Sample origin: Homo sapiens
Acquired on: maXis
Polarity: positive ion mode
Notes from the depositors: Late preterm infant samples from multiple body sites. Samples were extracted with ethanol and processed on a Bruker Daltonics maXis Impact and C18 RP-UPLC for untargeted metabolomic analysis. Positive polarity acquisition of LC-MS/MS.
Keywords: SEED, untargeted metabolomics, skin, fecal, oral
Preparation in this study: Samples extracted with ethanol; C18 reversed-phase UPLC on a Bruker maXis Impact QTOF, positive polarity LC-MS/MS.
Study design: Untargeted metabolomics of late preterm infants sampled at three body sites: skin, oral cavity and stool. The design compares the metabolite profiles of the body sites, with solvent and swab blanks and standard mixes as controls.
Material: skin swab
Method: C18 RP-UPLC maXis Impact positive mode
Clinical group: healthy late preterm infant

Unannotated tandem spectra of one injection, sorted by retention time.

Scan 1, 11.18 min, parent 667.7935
peak_mz 117.0890, relInt 1
peak_mz 175.1314, relInt 1
peak_mz 233.1762, relInt 1
peak_mz 331.2141, relInt 1
peak_mz 351.2300, relInt 1
peak_mz 371.2444, relInt 1
peak_mz 380.2492, relInt 2
peak_mz 389.2572, relInt 2
peak_mz 409.2684, relInt 3
peak_mz 409.7761, relInt 1
peak_mz 438.2906, relInt 4
peak_mz 438.7917, relInt 1
peak_mz 447.2944, relInt 3
peak_mz 467.3090, relInt 2
peak_mz 496.3348, relInt 2
peak_mz 496.8294, relInt 1
peak_mz 505.3357, relInt 2
peak_mz 525.3504, relInt 1
peak_mz 525.8580, relInt 1
peak_mz 563.3800, relInt 2
peak_mz 621.4232, relInt 2
peak_mz 667.7923, relInt 100

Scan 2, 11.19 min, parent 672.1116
peak_mz 203.1003, relInt 3
peak_mz 209.0323, relInt 5
peak_mz 252.8533, relInt 3
peak_mz 261.1362, relInt 3
peak_mz 286.8884, relInt 7
peak_mz 288.8785, relInt 3
peak_mz 307.1076, relInt 4
peak_mz 447.2900, relInt 3
peak_mz 505.3401, relInt 4
peak_mz 563.3843, relInt 3
peak_mz 597.3097, relInt 4
peak_mz 621.4227, relInt 3
peak_mz 655.3552, relInt 4
peak_mz 667.7964, relInt 5
peak_mz 668.1240, relInt 19
peak_mz 668.4612, relInt 100
peak_mz 668.7946, relInt 59
peak_mz 669.1319, relInt 26
peak_mz 669.4089, relInt 5
peak_mz 669.4655, relInt 6
peak_mz 669.9236, relInt 4
peak_mz 672.1144, relInt 6

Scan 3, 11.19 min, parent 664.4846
peak_mz 117.0913, relInt 44
peak_mz 157.1053, relInt 33
peak_mz 313.2003, relInt 33
peak_mz 331.2109, relInt 39
peak_mz 380.2490, relInt 84
peak_mz 380.7501, relInt 34
peak_mz 389.2561, relInt 94
peak_mz 409.2680, relInt 80
peak_mz 409.7700, relInt 40
peak_mz 438.2923, relInt 92
peak_mz 438.7919, relInt 91
peak_mz 447.2950, relInt 100
peak_mz 448.2985, relInt 35
peak_mz 467.3136, relInt 100
peak_mz 467.8140, relInt 53
peak_mz 496.3322, relInt 71
peak_mz 505.3384, relInt 58
peak_mz 525.3542, relInt 44
peak_mz 554.3770, relInt 42
peak_mz 563.3784, relInt 88
peak_mz 621.4213, relInt 62
peak_mz 622.4253, relInt 33

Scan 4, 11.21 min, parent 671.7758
peak_mz 108.0870, relInt 2
peak_mz 174.0727, relInt 3
peak_mz 175.1364, relInt 2
peak_mz 247.0527, relInt 2
peak_mz 286.8848, relInt 3
peak_mz 288.8828, relInt 2
peak_mz 307.1093, relInt 2
peak_mz 365.1524, relInt 2
peak_mz 389.2564, relInt 2
peak_mz 563.3838, relInt 2
peak_mz 597.3145, relInt 2
peak_mz 621.4286, relInt 2
peak_mz 667.4532, relInt 3
peak_mz 667.7948, relInt 12
peak_mz 668.1265, relInt 100
peak_mz 668.2159, relInt 2
peak_mz 668.4608, relInt 92
peak_mz 668.5961, relInt 2
peak_mz 668.7955, relInt 42
peak_mz 669.1319, relInt 11
peak_mz 669.4547, relInt 8
peak_mz 669.9395, relInt 5

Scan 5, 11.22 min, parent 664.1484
peak_mz 117.0924, relInt 31
peak_mz 186.1276, relInt 30
peak_mz 331.2137, relInt 37
peak_mz 351.2289, relInt 37
peak_mz 380.2489, relInt 61
peak_mz 380.7514, relInt 27
peak_mz 389.2547, relInt 54
peak_mz 409.2677, relInt 59
peak_mz 409.7688, relInt 27
peak_mz 438.2906, relInt 100
peak_mz 438.7945, relInt 41
peak_mz 447.2982, relInt 67
peak_mz 467.3118, relInt 69
peak_mz 467.8101, relInt 32
peak_mz 496.3351, relInt 46
peak_mz 496.8351, relInt 46
peak_mz 505.3399, relInt 58
peak_mz 525.3539, relInt 35
peak_mz 554.3778, relInt 34
peak_mz 554.8799, relInt 27
peak_mz 563.3842, relInt 38
peak_mz 621.4262, relInt 43

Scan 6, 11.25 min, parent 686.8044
peak_mz 337.1052, relInt 8
peak_mz 342.2148, relInt 4
peak_mz 389.2467, relInt 8
peak_mz 496.3316, relInt 5
peak_mz 525.3560, relInt 4
peak_mz 621.4341, relInt 6
peak_mz 680.4764, relInt 5
peak_mz 686.8040, relInt 100

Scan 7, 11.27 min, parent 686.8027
peak_mz 115.0749, relInt 3
peak_mz 337.1079, relInt 8
peak_mz 342.2205, relInt 3
peak_mz 409.2678, relInt 3
peak_mz 438.2830, relInt 3
peak_mz 438.7941, relInt 4
peak_mz 445.2742, relInt 3
peak_mz 447.2856, relInt 3
peak_mz 466.3035, relInt 3
peak_mz 467.8163, relInt 3
peak_mz 505.3322, relInt 3
peak_mz 524.3464, relInt 3
peak_mz 612.4227, relInt 3
peak_mz 621.4326, relInt 3
peak_mz 686.8048, relInt 100

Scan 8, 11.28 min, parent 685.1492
peak_mz 204.0960, relInt 59
peak_mz 313.2044, relInt 58
peak_mz 337.1105, relInt 100
peak_mz 380.2542, relInt 69
peak_mz 387.2409, relInt 69
peak_mz 389.2613, relInt 94
peak_mz 390.2602, relInt 55
peak_mz 409.2704, relInt 64
peak_mz 409.7784, relInt 66
peak_mz 438.7841, relInt 61
peak_mz 445.2881, relInt 58
peak_mz 467.3142, relInt 64
peak_mz 505.3401, relInt 57
peak_mz 621.4314, relInt 65
peak_mz 677.4425, relInt 67
peak_mz 679.4680, relInt 94

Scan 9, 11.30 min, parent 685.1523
peak_mz 175.1349, relInt 31
peak_mz 233.1721, relInt 37
peak_mz 380.2518, relInt 39
peak_mz 380.7550, relInt 39
peak_mz 389.2487, relInt 39
peak_mz 409.2719, relInt 54
peak_mz 438.2916, relInt 32
peak_mz 438.7905, relInt 45
peak_mz 447.2971, relInt 85
peak_mz 467.3148, relInt 51
peak_mz 467.8242, relInt 33
peak_mz 496.3307, relInt 62
peak_mz 497.3345, relInt 33
peak_mz 505.3409, relInt 43
peak_mz 525.3484, relInt 33
peak_mz 554.3663, relInt 35
peak_mz 554.8867, relInt 48
peak_mz 561.3510, relInt 29
peak_mz 563.3808, relInt 58
peak_mz 621.4247, relInt 61
peak_mz 679.4620, relInt 100
peak_mz 680.4650, relInt 32

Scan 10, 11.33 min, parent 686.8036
peak_mz 117.0931, relInt 2
peak_mz 175.1324, relInt 2
peak_mz 337.1135, relInt 2
peak_mz 371.2445, relInt 2
peak_mz 380.2476, relInt 2
peak_mz 389.2532, relInt 4
peak_mz 409.2683, relInt 3
peak_mz 438.2902, relInt 3
peak_mz 438.7905, relInt 2
peak_mz 447.2979, relInt 5
peak_mz 467.3148, relInt 4
peak_mz 467.8124, relInt 2
peak_mz 496.3339, relInt 2
peak_mz 505.3431, relInt 3
peak_mz 525.3490, relInt 4
peak_mz 525.8569, relInt 2
peak_mz 563.3834, relInt 2
peak_mz 621.4189, relInt 3
peak_mz 622.4227, relInt 1
peak_mz 679.4671, relInt 3
peak_mz 680.4734, relInt 2
peak_mz 686.8044, relInt 100

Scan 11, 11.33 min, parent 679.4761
peak_mz 175.1349, relInt 11
peak_mz 233.1788, relInt 11
peak_mz 337.1067, relInt 57
peak_mz 338.1105, relInt 13
peak_mz 365.1402, relInt 100
peak_mz 366.1405, relInt 24
peak_mz 380.2467, relInt 11
peak_mz 389.2527, relInt 15
peak_mz 409.2702, relInt 17
peak_mz 409.7691, relInt 14
peak_mz 438.2852, relInt 16
peak_mz 447.2997, relInt 11
peak_mz 467.3116, relInt 19
peak_mz 467.8080, relInt 11
peak_mz 496.3312, relInt 18
peak_mz 525.8568, relInt 13
peak_mz 563.3898, relInt 12
peak_mz 621.4220, relInt 11
peak_mz 676.7966, relInt 21
peak_mz 677.1248, relInt 26
peak_mz 677.4567, relInt 25
peak_mz 677.7890, relInt 11

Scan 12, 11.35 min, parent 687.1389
peak_mz 175.1348, relInt 2
peak_mz 331.2169, relInt 1
peak_mz 337.1089, relInt 1
peak_mz 371.2422, relInt 2
peak_mz 380.2509, relInt 2
peak_mz 389.2537, relInt 3
peak_mz 409.2678, relInt 3
peak_mz 409.7748, relInt 2
peak_mz 438.2922, relInt 4
peak_mz 438.7896, relInt 2
peak_mz 447.2953, relInt 3
peak_mz 467.3116, relInt 3
peak_mz 467.8101, relInt 1
peak_mz 496.3319, relInt 3
peak_mz 496.8356, relInt 2
peak_mz 505.3369, relInt 3
peak_mz 525.3530, relInt 2
peak_mz 554.3771, relInt 1
peak_mz 563.3779, relInt 2
peak_mz 621.4241, relInt 2
peak_mz 679.4643, relInt 2
peak_mz 687.1390, relInt 100

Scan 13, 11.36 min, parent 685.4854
peak_mz 117.0894, relInt 55
peak_mz 157.1049, relInt 67
peak_mz 175.1329, relInt 48
peak_mz 215.1438, relInt 45
peak_mz 337.1071, relInt 42
peak_mz 380.2487, relInt 70
peak_mz 389.2535, relInt 71
peak_mz 409.2697, relInt 73
peak_mz 409.7729, relInt 51
peak_mz 438.2891, relInt 98
peak_mz 438.7909, relInt 41
peak_mz 447.2981, relInt 91
peak_mz 467.3109, relInt 71
peak_mz 496.3391, relInt 59
peak_mz 505.3395, relInt 63
peak_mz 525.3457, relInt 53
peak_mz 554.3712, relInt 55
peak_mz 563.3817, relInt 82
peak_mz 583.9039, relInt 38
peak_mz 612.4124, relInt 42
peak_mz 621.4212, relInt 100
peak_mz 679.4700, relInt 76

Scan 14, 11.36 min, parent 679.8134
peak_mz 175.1314, relInt 14
peak_mz 186.1268, relInt 14
peak_mz 337.1092, relInt 47
peak_mz 365.1392, relInt 100
peak_mz 366.1477, relInt 17
peak_mz 380.2487, relInt 22
peak_mz 389.2542, relInt 16
peak_mz 409.2664, relInt 14
peak_mz 409.7684, relInt 18
peak_mz 438.2934, relInt 31
peak_mz 438.7915, relInt 16
peak_mz 447.2962, relInt 20
peak_mz 467.3156, relInt 22
peak_mz 496.3304, relInt 18
peak_mz 525.3574, relInt 13
peak_mz 554.3768, relInt 13
peak_mz 583.3962, relInt 13
peak_mz 621.4219, relInt 13
peak_mz 676.7870, relInt 20
peak_mz 677.1241, relInt 22
peak_mz 677.4172, relInt 23
peak_mz 677.4573, relInt 19

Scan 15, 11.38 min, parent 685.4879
peak_mz 157.1182, relInt 30
peak_mz 175.1335, relInt 34
peak_mz 313.1998, relInt 43
peak_mz 351.2285, relInt 31
peak_mz 380.2479, relInt 63
peak_mz 389.2548, relInt 43
peak_mz 409.2720, relInt 71
peak_mz 409.7725, relInt 41
peak_mz 438.2907, relInt 53
peak_mz 447.2943, relInt 84
peak_mz 467.3164, relInt 72
peak_mz 467.8154, relInt 31
peak_mz 496.3341, relInt 67
peak_mz 496.8349, relInt 36
peak_mz 505.3392, relInt 66
peak_mz 525.3524, relInt 43
peak_mz 525.8498, relInt 33
peak_mz 554.3726, relInt 57
peak_mz 563.3781, relInt 45
peak_mz 583.3935, relInt 36
peak_mz 621.4243, relInt 48
peak_mz 679.4639, relInt 100

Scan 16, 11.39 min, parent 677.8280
peak_mz 117.0917, relInt 12
peak_mz 157.1012, relInt 18
peak_mz 337.1076, relInt 51
peak_mz 351.2291, relInt 15
peak_mz 365.1382, relInt 100
peak_mz 366.1417, relInt 26
peak_mz 380.2458, relInt 23
peak_mz 380.7554, relInt 14
peak_mz 389.2542, relInt 22
peak_mz 409.2687, relInt 46
peak_mz 409.7729, relInt 20
peak_mz 438.2937, relInt 30
peak_mz 438.7919, relInt 18
peak_mz 447.2939, relInt 30
peak_mz 467.3118, relInt 36
peak_mz 467.8130, relInt 27
peak_mz 496.3301, relInt 28
peak_mz 497.3342, relInt 12
peak_mz 505.3386, relInt 24
peak_mz 525.3568, relInt 24
peak_mz 525.8582, relInt 20
peak_mz 554.3721, relInt 16

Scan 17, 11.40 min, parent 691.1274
peak_mz 207.0220, relInt 1
peak_mz 247.0486, relInt 1
peak_mz 249.0523, relInt 1
peak_mz 262.1413, relInt 1
peak_mz 423.1981, relInt 1
peak_mz 447.2975, relInt 1
peak_mz 563.3635, relInt 1
peak_mz 621.4339, relInt 1
peak_mz 679.4650, relInt 2
peak_mz 686.8043, relInt 1
peak_mz 687.1422, relInt 14
peak_mz 687.3557, relInt 1
peak_mz 687.4749, relInt 100
peak_mz 687.6509, relInt 1
peak_mz 687.6909, relInt 2
peak_mz 687.8112, relInt 67
peak_mz 688.1443, relInt 33
peak_mz 688.4735, relInt 10
peak_mz 688.8023, relInt 2

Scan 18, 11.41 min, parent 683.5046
peak_mz 117.0922, relInt 35
peak_mz 175.1334, relInt 34
peak_mz 337.1073, relInt 36
peak_mz 365.1429, relInt 36
peak_mz 380.2505, relInt 47
peak_mz 380.7528, relInt 47
peak_mz 389.2534, relInt 67
peak_mz 409.2687, relInt 100
peak_mz 409.7726, relInt 47
peak_mz 438.2919, relInt 90
peak_mz 438.7920, relInt 76
peak_mz 447.2966, relInt 98
peak_mz 467.3087, relInt 78
peak_mz 467.8151, relInt 52
peak_mz 496.3377, relInt 74
peak_mz 496.8357, relInt 42
peak_mz 505.3387, relInt 47
peak_mz 525.3524, relInt 92
peak_mz 563.3790, relInt 49
peak_mz 621.4203, relInt 68
peak_mz 679.4647, relInt 58
peak_mz 680.4686, relInt 46

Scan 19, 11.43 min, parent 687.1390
peak_mz 117.0905, relInt 2
peak_mz 351.2278, relInt 2
peak_mz 371.2438, relInt 1
peak_mz 380.2494, relInt 2
peak_mz 389.2544, relInt 3
peak_mz 409.2701, relInt 3
peak_mz 409.7747, relInt 1
peak_mz 438.2922, relInt 3
peak_mz 447.2971, relInt 4
peak_mz 467.3116, relInt 4
peak_mz 467.8121, relInt 2
peak_mz 496.3334, relInt 3
peak_mz 496.8371, relInt 1
peak_mz 505.3407, relInt 3
peak_mz 525.3531, relInt 2
peak_mz 525.8604, relInt 1
peak_mz 554.3741, relInt 1
peak_mz 563.3790, relInt 2
peak_mz 621.4201, relInt 1
peak_mz 679.4643, relInt 2
peak_mz 680.4690, relInt 2
peak_mz 687.1395, relInt 100

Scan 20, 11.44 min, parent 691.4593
peak_mz 174.0737, relInt 4
peak_mz 175.0719, relInt 3
peak_mz 190.9006, relInt 3
peak_mz 249.0626, relInt 3
peak_mz 261.1346, relInt 4
peak_mz 365.1476, relInt 4
peak_mz 563.3762, relInt 2
peak_mz 679.4675, relInt 3
peak_mz 687.1364, relInt 5
peak_mz 687.4758, relInt 17
peak_mz 687.8089, relInt 100
peak_mz 688.1418, relInt 66
peak_mz 688.4754, relInt 24
peak_mz 688.8046, relInt 6
peak_mz 691.4592, relInt 7

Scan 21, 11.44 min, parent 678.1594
peak_mz 117.0916, relInt 19
peak_mz 175.1328, relInt 15
peak_mz 186.1269, relInt 16
peak_mz 313.2020, relInt 16
peak_mz 337.1058, relInt 48
peak_mz 351.2257, relInt 16
peak_mz 365.1404, relInt 100
peak_mz 366.1420, relInt 20
peak_mz 371.2424, relInt 15
peak_mz 380.2500, relInt 39
peak_mz 389.2551, relInt 31
peak_mz 409.2680, relInt 49
peak_mz 438.2902, relInt 60
peak_mz 438.7969, relInt 20
peak_mz 447.2943, relInt 30
peak_mz 467.3118, relInt 53
peak_mz 467.8123, relInt 29
peak_mz 496.3319, relInt 37
peak_mz 496.8351, relInt 22
peak_mz 505.3418, relInt 15
peak_mz 525.3572, relInt 20
peak_mz 554.3727, relInt 18

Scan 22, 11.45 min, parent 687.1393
peak_mz 117.0920, relInt 1
peak_mz 157.1030, relInt 1
peak_mz 351.2245, relInt 1
peak_mz 371.2436, relInt 1
peak_mz 380.2489, relInt 2
peak_mz 389.2530, relInt 2
peak_mz 409.2679, relInt 3
peak_mz 409.7723, relInt 2
peak_mz 438.2894, relInt 3
peak_mz 438.7935, relInt 1
peak_mz 447.2998, relInt 2
peak_mz 467.3090, relInt 3
peak_mz 467.8127, relInt 1
peak_mz 496.3343, relInt 3
peak_mz 496.8314, relInt 1
peak_mz 505.3367, relInt 2
peak_mz 525.3539, relInt 2
peak_mz 525.8575, relInt 1
peak_mz 563.3784, relInt 2
peak_mz 621.4207, relInt 3
peak_mz 679.4611, relInt 3
peak_mz 687.1392, relInt 100

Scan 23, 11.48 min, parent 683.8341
peak_mz 117.0910, relInt 26
peak_mz 313.2000, relInt 30
peak_mz 365.1343, relInt 25
peak_mz 371.2448, relInt 25
peak_mz 380.2500, relInt 52
peak_mz 380.7490, relInt 26
peak_mz 389.2541, relInt 56
peak_mz 409.2709, relInt 100
peak_mz 409.7695, relInt 33
peak_mz 438.2905, relInt 99
peak_mz 438.7921, relInt 47
peak_mz 447.2971, relInt 67
peak_mz 467.3141, relInt 80
peak_mz 467.8149, relInt 35
peak_mz 496.3329, relInt 62
peak_mz 496.8374, relInt 37
peak_mz 505.3384, relInt 56
peak_mz 525.3557, relInt 54
peak_mz 563.3803, relInt 60
peak_mz 621.4246, relInt 63
peak_mz 679.4608, relInt 55
peak_mz 680.4684, relInt 33

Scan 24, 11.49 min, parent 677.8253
peak_mz 117.0914, relInt 19
peak_mz 186.1255, relInt 19
peak_mz 337.1068, relInt 51
peak_mz 365.1389, relInt 100
peak_mz 366.1418, relInt 24
peak_mz 371.2423, relInt 19
peak_mz 380.2496, relInt 37
peak_mz 380.7499, relInt 27
peak_mz 389.2560, relInt 29
peak_mz 409.2690, relInt 45
peak_mz 438.2902, relInt 52
peak_mz 447.2990, relInt 30
peak_mz 467.3139, relInt 34
peak_mz 467.8085, relInt 21
peak_mz 496.3343, relInt 28
peak_mz 496.8333, relInt 21
peak_mz 505.3384, relInt 21
peak_mz 525.3541, relInt 25
peak_mz 525.8544, relInt 18
peak_mz 554.3744, relInt 23
peak_mz 563.3800, relInt 18
peak_mz 612.4213, relInt 18

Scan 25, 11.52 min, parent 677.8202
peak_mz 117.0925, relInt 22
peak_mz 175.1328, relInt 16
peak_mz 337.1050, relInt 50
peak_mz 351.2278, relInt 16
peak_mz 365.1393, relInt 100
peak_mz 366.1480, relInt 22
peak_mz 380.2515, relInt 29
peak_mz 389.2558, relInt 18
peak_mz 409.2676, relInt 34
peak_mz 409.7680, relInt 23
peak_mz 438.2891, relInt 46
peak_mz 438.7932, relInt 14
peak_mz 447.3010, relInt 33
peak_mz 467.3117, relInt 32
peak_mz 467.8117, relInt 22
peak_mz 496.3425, relInt 24
peak_mz 496.8419, relInt 21
peak_mz 505.3393, relInt 23
peak_mz 525.3561, relInt 20
peak_mz 554.3768, relInt 12
peak_mz 583.3973, relInt 13
peak_mz 621.4243, relInt 16

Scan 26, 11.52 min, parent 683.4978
peak_mz 117.0923, relInt 47
peak_mz 313.2024, relInt 42
peak_mz 366.1392, relInt 36
peak_mz 371.2463, relInt 40
peak_mz 380.2505, relInt 56
peak_mz 389.2514, relInt 53
peak_mz 409.2686, relInt 58
peak_mz 409.7702, relInt 46
peak_mz 438.2904, relInt 96
peak_mz 438.7904, relInt 38
peak_mz 447.2963, relInt 76
peak_mz 467.3095, relInt 100
peak_mz 467.8120, relInt 67
peak_mz 496.3313, relInt 66
peak_mz 496.8377, relInt 41
peak_mz 505.3398, relInt 62
peak_mz 525.3564, relInt 55
peak_mz 525.8552, relInt 47
peak_mz 563.3813, relInt 46
peak_mz 621.4222, relInt 62
peak_mz 679.4641, relInt 49
peak_mz 680.4659, relInt 35

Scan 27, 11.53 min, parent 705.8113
peak_mz 365.1389, relInt 100
peak_mz 366.1412, relInt 23
peak_mz 438.2963, relInt 6
peak_mz 467.3098, relInt 6
peak_mz 679.4711, relInt 6
peak_mz 687.1411, relInt 6
peak_mz 705.8173, relInt 75

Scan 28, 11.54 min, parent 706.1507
peak_mz 157.1250, relInt 5
peak_mz 365.1375, relInt 60
peak_mz 366.1435, relInt 16
peak_mz 389.2527, relInt 5
peak_mz 409.2770, relInt 5
peak_mz 438.2893, relInt 5
peak_mz 447.2937, relInt 6
peak_mz 496.3378, relInt 5
peak_mz 525.8491, relInt 6
peak_mz 561.3528, relInt 5
peak_mz 706.1506, relInt 100

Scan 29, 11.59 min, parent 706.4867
peak_mz 117.0915, relInt 3
peak_mz 175.1378, relInt 3
peak_mz 186.1239, relInt 2
peak_mz 190.9048, relInt 2
peak_mz 331.2085, relInt 3
peak_mz 351.2263, relInt 3
peak_mz 365.1382, relInt 29
peak_mz 366.1358, relInt 3
peak_mz 380.2502, relInt 4
peak_mz 409.2703, relInt 5
peak_mz 409.7693, relInt 3
peak_mz 438.2899, relInt 4
peak_mz 447.2966, relInt 6
peak_mz 467.3088, relInt 3
peak_mz 467.8207, relInt 4
peak_mz 496.3362, relInt 4
peak_mz 505.3336, relInt 4
peak_mz 525.3587, relInt 5
peak_mz 612.4135, relInt 3
peak_mz 621.4244, relInt 3
peak_mz 679.4709, relInt 4
peak_mz 706.4843, relInt 100

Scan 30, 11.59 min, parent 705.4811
peak_mz 157.1300, relInt 7
peak_mz 215.1430, relInt 7
peak_mz 313.2019, relInt 10
peak_mz 342.2214, relInt 7
peak_mz 365.1397, relInt 75
peak_mz 366.1471, relInt 9
peak_mz 409.2648, relInt 14
peak_mz 438.2971, relInt 10
peak_mz 445.2822, relInt 6
peak_mz 447.2902, relInt 10
peak_mz 467.3161, relInt 18
peak_mz 467.8150, relInt 8
peak_mz 495.3293, relInt 6
peak_mz 496.3344, relInt 14
peak_mz 505.3369, relInt 9
peak_mz 525.3521, relInt 12
peak_mz 525.8524, relInt 6
peak_mz 563.3839, relInt 7
peak_mz 621.4221, relInt 8
peak_mz 679.4684, relInt 8
peak_mz 686.8056, relInt 9
peak_mz 705.4797, relInt 100

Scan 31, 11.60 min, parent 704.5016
peak_mz 87.0471, relInt 8
peak_mz 157.1042, relInt 8
peak_mz 351.2311, relInt 9
peak_mz 365.1382, relInt 100
peak_mz 366.1383, relInt 12
peak_mz 380.2442, relInt 9
peak_mz 389.2512, relInt 13
peak_mz 409.2694, relInt 16
peak_mz 438.2906, relInt 20
peak_mz 448.2952, relInt 10
peak_mz 467.3128, relInt 16
peak_mz 496.3292, relInt 19
peak_mz 503.3250, relInt 10
peak_mz 505.3394, relInt 18
peak_mz 525.3309, relInt 10
peak_mz 525.8538, relInt 9
peak_mz 563.3724, relInt 8
peak_mz 621.4142, relInt 11

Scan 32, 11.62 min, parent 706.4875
peak_mz 99.0815, relInt 2
peak_mz 117.0911, relInt 2
peak_mz 175.1359, relInt 2
peak_mz 313.2028, relInt 2
peak_mz 365.1380, relInt 17
peak_mz 366.1444, relInt 4
peak_mz 380.2511, relInt 4
peak_mz 389.2557, relInt 3
peak_mz 409.2622, relInt 2
peak_mz 409.7686, relInt 2
peak_mz 438.2885, relInt 5
peak_mz 447.2981, relInt 3
peak_mz 467.3105, relInt 5
peak_mz 467.8171, relInt 2
peak_mz 496.3378, relInt 2
peak_mz 505.3314, relInt 2
peak_mz 525.3508, relInt 2
peak_mz 563.3845, relInt 2
peak_mz 612.4136, relInt 2
peak_mz 621.4234, relInt 2
peak_mz 679.4572, relInt 3
peak_mz 706.4854, relInt 100

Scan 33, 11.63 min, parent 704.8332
peak_mz 186.1266, relInt 13
peak_mz 203.0965, relInt 8
peak_mz 351.2239, relInt 9
peak_mz 365.1402, relInt 100
peak_mz 366.1448, relInt 14
peak_mz 380.2465, relInt 8
peak_mz 389.2527, relInt 18
peak_mz 409.2652, relInt 27
peak_mz 409.7690, relInt 13
peak_mz 438.2924, relInt 25
peak_mz 438.7932, relInt 7
peak_mz 447.2922, relInt 14
peak_mz 467.3123, relInt 20
peak_mz 495.8297, relInt 8
peak_mz 496.3284, relInt 21
peak_mz 505.3343, relInt 11
peak_mz 525.3531, relInt 13
peak_mz 554.3577, relInt 7
peak_mz 554.8707, relInt 7
peak_mz 563.3834, relInt 12
peak_mz 621.4152, relInt 9
peak_mz 679.4680, relInt 21

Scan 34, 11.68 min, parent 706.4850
peak_mz 175.1335, relInt 1
peak_mz 313.2013, relInt 2
peak_mz 365.1394, relInt 5
peak_mz 366.1425, relInt 2
peak_mz 380.2458, relInt 2
peak_mz 389.2510, relInt 3
peak_mz 409.2673, relInt 3
peak_mz 438.2894, relInt 2
peak_mz 438.7943, relInt 1
peak_mz 447.2954, relInt 3
peak_mz 467.3089, relInt 4
peak_mz 467.8140, relInt 3
peak_mz 496.3358, relInt 3
peak_mz 496.8351, relInt 2
peak_mz 505.3372, relInt 2
peak_mz 525.3586, relInt 2
peak_mz 525.8494, relInt 2
peak_mz 554.3719, relInt 2
peak_mz 563.3795, relInt 2
peak_mz 621.4203, relInt 3
peak_mz 679.4656, relInt 3
peak_mz 706.4858, relInt 100

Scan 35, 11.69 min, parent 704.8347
peak_mz 117.0926, relInt 28
peak_mz 157.1022, relInt 22
peak_mz 313.2031, relInt 25
peak_mz 351.2271, relInt 21
peak_mz 365.1382, relInt 100
peak_mz 380.2484, relInt 48
peak_mz 389.2560, relInt 41
peak_mz 409.2703, relInt 43
peak_mz 409.7772, relInt 22
peak_mz 438.2938, relInt 42
peak_mz 447.2952, relInt 45
peak_mz 467.3093, relInt 37
peak_mz 467.8117, relInt 31
peak_mz 496.3350, relInt 43
peak_mz 496.8293, relInt 23
peak_mz 505.3412, relInt 41
peak_mz 525.3553, relInt 22
peak_mz 563.3754, relInt 29
peak_mz 583.3943, relInt 20
peak_mz 621.4218, relInt 41
peak_mz 641.4367, relInt 21
peak_mz 679.4669, relInt 34

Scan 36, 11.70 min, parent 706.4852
peak_mz 117.0909, relInt 1
peak_mz 313.2014, relInt 2
peak_mz 342.2214, relInt 1
peak_mz 365.1378, relInt 6
peak_mz 380.2480, relInt 2
peak_mz 389.2521, relInt 2
peak_mz 409.2663, relInt 4
peak_mz 409.7656, relInt 1
peak_mz 438.2913, relInt 5
peak_mz 438.7936, relInt 2
peak_mz 447.2957, relInt 3
peak_mz 467.3126, relInt 3
peak_mz 467.8109, relInt 1
peak_mz 496.3322, relInt 2
peak_mz 505.3375, relInt 2
peak_mz 525.3527, relInt 2
peak_mz 554.3757, relInt 1
peak_mz 563.3788, relInt 2
peak_mz 621.4194, relInt 3
peak_mz 679.4653, relInt 1
peak_mz 680.4604, relInt 1
peak_mz 706.4859, relInt 100

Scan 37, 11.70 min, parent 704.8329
peak_mz 117.0917, relInt 24
peak_mz 186.1267, relInt 20
peak_mz 365.1384, relInt 100
peak_mz 366.1429, relInt 21
peak_mz 380.2491, relInt 43
peak_mz 389.2549, relInt 43
peak_mz 409.2683, relInt 69
peak_mz 409.7675, relInt 23
peak_mz 438.2896, relInt 48
peak_mz 447.2932, relInt 45
peak_mz 467.3077, relInt 55
peak_mz 467.8119, relInt 28
peak_mz 496.3307, relInt 32
peak_mz 496.8328, relInt 20
peak_mz 505.3362, relInt 32
peak_mz 525.3533, relInt 36
peak_mz 525.8541, relInt 22
peak_mz 554.3691, relInt 25
peak_mz 563.3780, relInt 33
peak_mz 612.4124, relInt 20
peak_mz 621.4202, relInt 27
peak_mz 679.4717, relInt 42

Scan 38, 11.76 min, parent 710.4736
peak_mz 365.1412, relInt 12
peak_mz 366.1419, relInt 4
peak_mz 367.1426, relInt 1
peak_mz 655.3646, relInt 1
peak_mz 679.4647, relInt 1
peak_mz 706.0099, relInt 1
peak_mz 706.1494, relInt 3
peak_mz 706.4860, relInt 12
peak_mz 706.8206, relInt 100
peak_mz 706.9374, relInt 1
peak_mz 707.0342, relInt 1
peak_mz 707.1541, relInt 75
peak_mz 707.4906, relInt 35
peak_mz 707.6880, relInt 1
peak_mz 707.8221, relInt 12
peak_mz 708.1587, relInt 3
peak_mz 708.4858, relInt 2

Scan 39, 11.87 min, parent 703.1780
peak_mz 313.1986, relInt 47
peak_mz 365.1393, relInt 50
peak_mz 371.2430, relInt 37
peak_mz 380.2483, relInt 70
peak_mz 389.2525, relInt 65
peak_mz 409.2691, relInt 100
peak_mz 429.2841, relInt 32
peak_mz 438.2896, relInt 64
peak_mz 438.7915, relInt 35
peak_mz 447.2962, relInt 79
peak_mz 467.3118, relInt 70
peak_mz 467.8122, relInt 57
peak_mz 496.3322, relInt 72
peak_mz 505.3394, relInt 50
peak_mz 525.3517, relInt 48
peak_mz 525.8583, relInt 31
peak_mz 526.3601, relInt 30
peak_mz 554.8721, relInt 34
peak_mz 563.3781, relInt 40
peak_mz 583.3954, relInt 33
peak_mz 621.4208, relInt 43
peak_mz 679.4577, relInt 71

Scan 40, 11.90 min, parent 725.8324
peak_mz 409.2682, relInt 11
peak_mz 412.3639, relInt 5
peak_mz 467.8105, relInt 6
peak_mz 496.3352, relInt 4
peak_mz 706.1506, relInt 5
peak_mz 706.8128, relInt 5
peak_mz 723.9907, relInt 4
peak_mz 724.2548, relInt 6
peak_mz 725.8332, relInt 100

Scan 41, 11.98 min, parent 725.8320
peak_mz 175.1333, relInt 2
peak_mz 186.1253, relInt 2
peak_mz 313.2011, relInt 3
peak_mz 351.2311, relInt 2
peak_mz 371.2381, relInt 2
peak_mz 380.2454, relInt 3
peak_mz 389.2530, relInt 2
peak_mz 408.2563, relInt 2
peak_mz 409.2660, relInt 5
peak_mz 409.7728, relInt 2
peak_mz 438.2869, relInt 2
peak_mz 467.8138, relInt 3
peak_mz 496.3346, relInt 4
peak_mz 612.4097, relInt 3
peak_mz 724.0167, relInt 2
peak_mz 725.8315, relInt 100

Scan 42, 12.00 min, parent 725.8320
peak_mz 117.0936, relInt 2
peak_mz 175.1335, relInt 2
peak_mz 190.9023, relInt 2
peak_mz 380.2505, relInt 2
peak_mz 380.7536, relInt 2
peak_mz 389.2537, relInt 2
peak_mz 409.2650, relInt 4
peak_mz 438.2925, relInt 3
peak_mz 447.2828, relInt 2
peak_mz 467.3144, relInt 3
peak_mz 467.8106, relInt 2
peak_mz 496.3223, relInt 2
peak_mz 496.8328, relInt 2
peak_mz 525.3525, relInt 3
peak_mz 525.8517, relInt 2
peak_mz 554.3731, relInt 2
peak_mz 563.3777, relInt 2
peak_mz 621.4166, relInt 2
peak_mz 679.4686, relInt 3
peak_mz 724.0007, relInt 2
peak_mz 724.2451, relInt 3
peak_mz 725.8320, relInt 100

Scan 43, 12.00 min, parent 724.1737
peak_mz 117.0913, relInt 90
peak_mz 371.2429, relInt 65
peak_mz 389.2539, relInt 98
peak_mz 458.3057, relInt 68
peak_mz 496.3304, relInt 100
peak_mz 496.8274, relInt 97
peak_mz 505.3387, relInt 93
peak_mz 525.3515, relInt 72

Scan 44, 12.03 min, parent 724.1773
peak_mz 380.7505, relInt 43
peak_mz 389.2510, relInt 77
peak_mz 409.2659, relInt 100
peak_mz 438.2798, relInt 49
peak_mz 467.8149, relInt 69
peak_mz 496.3282, relInt 82
peak_mz 525.8500, relInt 51
peak_mz 554.3773, relInt 42
peak_mz 563.3783, relInt 47
peak_mz 621.4037, relInt 47

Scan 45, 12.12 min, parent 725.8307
peak_mz 175.1368, relInt 1
peak_mz 380.2437, relInt 1
peak_mz 389.2564, relInt 1
peak_mz 409.2689, relInt 1
peak_mz 438.2851, relInt 2
peak_mz 438.7939, relInt 1
peak_mz 447.2926, relInt 1
peak_mz 467.3116, relInt 1
peak_mz 467.8128, relInt 1
peak_mz 496.3349, relInt 1
peak_mz 496.8374, relInt 1
peak_mz 505.3327, relInt 1
peak_mz 525.3483, relInt 1
peak_mz 554.8790, relInt 1
peak_mz 583.3936, relInt 1
peak_mz 621.4216, relInt 1
peak_mz 679.4603, relInt 1
peak_mz 706.1494, relInt 1
peak_mz 706.4806, relInt 1
peak_mz 706.8049, relInt 1
peak_mz 724.0079, relInt 1
peak_mz 725.8317, relInt 100

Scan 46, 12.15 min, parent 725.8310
peak_mz 90.9758, relInt 4
peak_mz 117.0912, relInt 2
peak_mz 158.9643, relInt 4
peak_mz 226.9518, relInt 12
peak_mz 252.8802, relInt 4
peak_mz 317.9072, relInt 4
peak_mz 320.8661, relInt 6
peak_mz 322.2117, relInt 3
peak_mz 351.2258, relInt 2
peak_mz 380.2549, relInt 3
peak_mz 388.8558, relInt 3
peak_mz 447.2982, relInt 3
peak_mz 496.3320, relInt 4
peak_mz 554.8754, relInt 3
peak_mz 621.4440, relInt 2
peak_mz 706.4805, relInt 5
peak_mz 725.8309, relInt 100

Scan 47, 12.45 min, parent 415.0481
peak_mz 105.0326, relInt 34
peak_mz 106.0369, relInt 2
peak_mz 149.0598, relInt 100
peak_mz 150.0655, relInt 8
peak_mz 150.9830, relInt 10
peak_mz 168.9955, relInt 5
peak_mz 176.9994, relInt 6
peak_mz 194.9769, relInt 2
peak_mz 195.0108, relInt 6
peak_mz 212.9849, relInt 14
peak_mz 220.9942, relInt 5
peak_mz 230.9951, relInt 3
peak_mz 239.0006, relInt 21
peak_mz 240.0020, relInt 2
peak_mz 257.0185, relInt 5
peak_mz 265.0156, relInt 4
peak_mz 266.9969, relInt 3
peak_mz 281.0382, relInt 2
peak_mz 283.0263, relInt 26
peak_mz 284.0302, relInt 3
peak_mz 336.7983, relInt 2
peak_mz 369.0386, relInt 2
